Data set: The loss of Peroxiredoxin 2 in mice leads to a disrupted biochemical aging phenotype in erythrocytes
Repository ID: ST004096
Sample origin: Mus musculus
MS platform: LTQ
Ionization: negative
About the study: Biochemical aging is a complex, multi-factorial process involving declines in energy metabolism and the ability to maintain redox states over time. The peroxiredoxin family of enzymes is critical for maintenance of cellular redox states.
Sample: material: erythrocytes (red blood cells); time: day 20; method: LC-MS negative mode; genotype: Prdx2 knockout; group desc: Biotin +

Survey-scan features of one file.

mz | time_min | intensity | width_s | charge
243.0 | 5.10 | 6.8e3 | 5 | -
376.5 | 5.10 | 2.7e3 | 5 | -
420.6 | 5.10 | 1.6e3 | 3 | -
438.1 | 5.10 | 1.4e3 | 2 | -
289.2 | 5.10 | 1.2e3 | 6 | -
306.3 | 5.10 | 1.0e3 | 4 | -
650.3 | 5.10 | 9.8e2 | 2 | -
754.4 | 5.10 | 9.2e2 | 2 | -
206.4 | 5.10 | 1.1e4 | 2 | -
327.3 | 5.10 | 7.8e3 | 3 | -
348.5 | 5.10 | 5.6e3 | 2 | -
207.1 | 5.10 | 4.9e3 | 7 | -
344.2 | 5.10 | 4.4e3 | 2 | -
217.0 | 5.10 | 2.4e3 | 10 | -
425.1 | 5.10 | 1.9e3 | 4 | -
750.4 | 5.10 | 1.8e3 | 2 | -
288.5 | 5.10 | 1.5e3 | 5 | -
699.3 | 5.10 | 9.3e2 | 3 | -
335.2 | 5.11 | 1.0e4 | 3 | -
286.7 | 5.11 | 4.2e3 | 4 | -
424.1 | 5.11 | 3.6e3 | 3 | -
436.4 | 5.11 | 1.9e3 | 3 | -
419.8 | 5.11 | 1.8e3 | 5 | -
458.4 | 5.11 | 1.8e3 | 3 | -
366.3 | 5.11 | 1.7e3 | 6 | -
394.2 | 5.11 | 1.7e3 | 4 | -
514.3 | 5.11 | 1.6e3 | 3 | -
678.2 | 5.11 | 1.4e3 | 3 | -
483.4 | 5.11 | 1.4e3 | 3 | -
494.2 | 5.11 | 1.3e3 | 7 | -
454.6 | 5.11 | 1.3e3 | 3 | -
525.3 | 5.11 | 1.2e3 | 10 | -
844.1 | 5.11 | 1.2e3 | 3 | -
569.8 | 5.11 | 1.1e3 | 2 | -
309.2 | 5.12 | 3.4e3 | 4 | -
364.6 | 5.12 | 2.3e3 | 5 | -
728.1 | 5.12 | 2.2e3 | 2 | -
513.0 | 5.12 | 1.6e3 | 2 | -
613.1 | 5.12 | 1.5e3 | 4 | -
796.1 | 5.12 | 1.2e3 | 5 | -
